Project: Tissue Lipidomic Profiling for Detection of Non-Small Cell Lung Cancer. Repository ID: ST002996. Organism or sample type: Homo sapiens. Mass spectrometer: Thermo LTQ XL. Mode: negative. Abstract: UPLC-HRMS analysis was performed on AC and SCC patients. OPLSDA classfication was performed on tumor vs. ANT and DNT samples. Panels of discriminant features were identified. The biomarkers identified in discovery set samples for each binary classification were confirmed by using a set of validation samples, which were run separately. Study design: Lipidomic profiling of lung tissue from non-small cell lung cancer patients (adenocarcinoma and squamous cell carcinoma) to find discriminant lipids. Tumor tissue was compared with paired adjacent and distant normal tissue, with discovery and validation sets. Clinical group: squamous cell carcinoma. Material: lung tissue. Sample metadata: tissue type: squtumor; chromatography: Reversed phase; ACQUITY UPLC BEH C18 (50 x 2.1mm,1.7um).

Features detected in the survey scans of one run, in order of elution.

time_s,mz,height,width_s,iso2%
738,442.1204,5.5e4,40,-
738,666.0606,5.0e4,46,-
738,236.0286,4.9e4,23,-
739,132.8666,2.5e5,65,-
739,136.0504,1.7e5,165,-
739,120.0190,1.4e5,69,-
739,147.0552,1.1e5,166,-
739,680.5852,9.2e4,19,-
739,189.0411,8.5e4,59,-
739,325.0948,6.2e4,32,-
739,206.0465,6.0e4,98,-
739,937.6748,5.3e4,13,-
739,300.0887,4.7e4,19,-
739,149.0457,4.6e4,14,-
740,225.0124,3.0e5,188,-
740,697.5745,1.5e5,20,-
740,197.9625,9.4e4,47,-
740,170.8323,8.2e4,41,-
740,180.8587,7.9e4,37,-
740,178.8580,5.7e4,17,-
740,255.2328,5.4e4,44,-
740,266.0395,5.0e4,20,-
741,224.8031,4.5e5,51,-
741,107.0237,4.3e5,198,-
741,163.0251,2.8e5,199,-
741,133.0395,2.3e5,195,-
741,683.5288,1.7e5,27,-
741,195.0669,1.1e5,171,-
741,123.0551,6.6e4,122,-
741,209.0825,5.5e4,51,-
742,469.0214,3.5e5,47,-
742,142.0399,3.0e5,201,-
742,920.6774,1.7e5,22,-
742,237.0414,5.6e4,164,-
743,138.0185,1.7e5,196,-
743,426.1257,1.5e5,59,-
743,162.0298,1.1e5,88,-
743,165.9051,1.0e5,59,-
743,748.5700,9.7e4,22,-
743,530.1776,9.0e4,26,-
743,187.0411,6.2e4,62,-
743,191.0353,5.7e4,66,-
743,222.0779,5.3e4,68,-
743,362.7147,5.0e4,47,-
743,139.0501,4.8e4,13,-
745,405.1082,4.4e5,48,-
745,726.6271,1.5e5,26,-
745,104.0240,9.0e4,186,-
745,1044.6625,8.6e4,13,-
745,226.0366,7.0e4,142,-
745,189.0297,6.7e4,114,-
745,215.0568,6.3e4,130,-
745,112.9978,5.4e4,13,-
745,913.5819,4.8e4,15,-
745,208.0258,4.8e4,42,-
746,159.0302,1.3e5,209,-
746,146.9648,9.6e4,45,-
746,716.5976,8.8e4,18,-
746,201.0411,7.7e4,83,-
746,226.9780,7.5e4,65,-
746,188.0094,5.6e4,35,-
746,213.0775,5.2e4,79,-
746,221.0574,5.1e4,28,-
746,168.8353,5.0e4,22,-
747,378.0892,2.8e5,48,-
747,185.0461,1.9e5,202,-
748,794.6147,3.4e5,24,-
748,703.5489,2.7e5,30,-
748,743.6164,2.4e5,19,-
748,157.0397,1.0e5,214,-
748,228.7983,8.2e4,47,-
748,727.6301,8.0e4,24,-
748,596.5632,7.8e4,28,-
748,214.0617,5.9e4,39,-
748,225.0776,5.3e4,47,-
749,121.0394,4.8e5,161,-
749,1179.7837,2.5e5,31,-
749,122.0347,2.1e5,196,-
749,106.0397,1.9e5,164,-
749,169.0510,1.9e5,200,-
749,135.0188,1.6e5,210,-
749,183.0668,1.3e5,152,-
749,159.0553,8.1e4,131,-
749,208.0622,7.6e4,205,-
749,202.0615,7.2e4,99,-
749,808.5339,6.8e4,16,-
749,151.0502,6.3e4,149,-
749,158.9776,5.7e4,38,-
749,125.0344,5.4e4,75,-
749,501.0924,5.2e4,35,-
749,793.5596,4.8e4,12,-
750,144.0556,2.5e5,165,-
750,160.0506,2.0e5,198,-
750,171.0667,1.5e5,177,-
750,200.0459,9.4e4,74,-
750,260.9832,8.6e4,173,-
750,191.0454,7.3e4,148,-
750,201.0773,6.0e4,53,-
750,156.0304,5.8e4,48,-
750,648.9149,5.3e4,59,-
750,199.0254,5.3e4,29,-
750,146.0712,4.9e4,22,-
752,157.0510,2.7e5,205,-
752,148.0505,2.5e5,165,-
752,717.6010,7.6e4,34,-
752,189.0297,6.3e4,40,-
752,210.0778,5.9e4,131,-
753,1178.7804,4.1e5,27,-
753,1070.6779,3.6e5,31,-
753,226.8009,3.1e5,58,-
753,255.8438,1.1e5,53,-
753,198.0665,7.1e4,157,-
753,150.0186,5.9e4,9,-
753,198.0777,5.5e4,59,-
753,171.0555,5.0e4,54,-
753,241.0728,4.9e4,14,-
754,130.0398,3.7e5,159,-
754,316.7392,3.0e5,46,-
754,318.7375,1.4e5,47,-
754,184.0619,8.5e4,223,-
754,117.0194,7.5e4,21,-
754,136.0392,5.1e4,95,-
755,121.0282,4.4e5,314,-
755,145.0510,2.0e5,195,-
755,257.8420,5.7e4,29,-
756,135.0552,1.1e5,163,-
756,118.0285,6.6e4,177,-
756,192.0306,5.6e4,34,-
758,872.6849,1.2e5,25,-
758,196.0622,1.0e5,203,-
758,709.5441,8.4e4,45,-
758,1072.6851,7.9e4,33,-
758,238.0730,4.9e4,21,-
759,137.0344,1.2e5,173,-
759,844.6437,9.0e4,42,-
759,173.0810,8.5e4,217,-
759,170.0714,8.4e4,108,-
759,215.8372,7.9e4,57,-
759,889.6742,7.6e4,20,-
759,209.0662,6.8e4,164,-
759,348.9577,4.6e4,15,-
761,622.5789,3.4e5,27,-
761,120.0554,1.6e5,164,-
761,758.5696,1.2e5,40,-
761,174.0663,9.7e4,142,-
761,796.5485,8.9e4,25,-
761,168.0557,8.9e4,171,-
761,823.6073,7.7e4,24,-
761,131.0701,5.1e4,29,-
762,406.1092,1.1e5,48,-
762,170.0462,7.8e4,231,-
762,239.0573,6.2e4,155,-
762,151.0389,5.0e4,7,-
762,890.6786,4.9e4,12,-
762,700.6108,4.6e4,21,-
763,1152.7649,2.3e5,28,30
763,145.0396,1.2e5,155,-
763,255.2329,5.0e4,11,-
765,109.0394,3.3e5,156,-
765,172.0507,2.0e5,196,-
765,623.5822,1.6e5,24,-
765,162.9814,9.6e4,215,-
765,196.9098,9.4e4,107,-
765,158.0713,7.2e4,170,-
765,759.5744,5.8e4,24,-
765,115.0288,5.1e4,40,-
765,171.1018,5.0e4,35,-
765,195.0243,4.7e4,8,-
766,134.0348,3.3e5,198,-
766,156.0556,1.8e5,172,-
766,278.0393,7.9e4,116,-
766,175.0504,5.5e4,73,-
766,139.0501,5.2e4,34,-
767,172.0143,5.3e4,19,-
767,1096.6915,4.7e4,7,-
768,162.0662,9.5e4,154,-
768,198.0778,4.7e4,30,-
769,232.9879,7.2e4,252,-
769,117.0195,6.7e4,11,-
769,857.6121,6.0e4,19,-
770,219.0411,7.5e4,33,-
773,211.0619,8.9e4,174,-
773,221.0822,5.7e4,42,-
773,191.0565,4.8e4,40,-
774,249.9779,1.3e5,9,-
774,164.0343,6.3e4,110,-
774,651.5020,6.0e4,16,-
774,150.0662,5.1e4,15,-
774,141.0447,4.9e4,22,-
774,195.0242,4.7e4,14,-
775,113.9876,2.3e5,195,-
775,768.5957,1.1e5,40,-
775,236.1051,7.2e4,149,-
776,678.5297,7.8e4,30,-
776,798.4670,5.9e4,14,-
776,742.5972,5.9e4,17,-
776,777.5311,4.9e4,12,-
776,700.9091,4.7e4,20,-
778,269.2123,7.0e4,309,-
778,154.9975,5.9e4,14,-
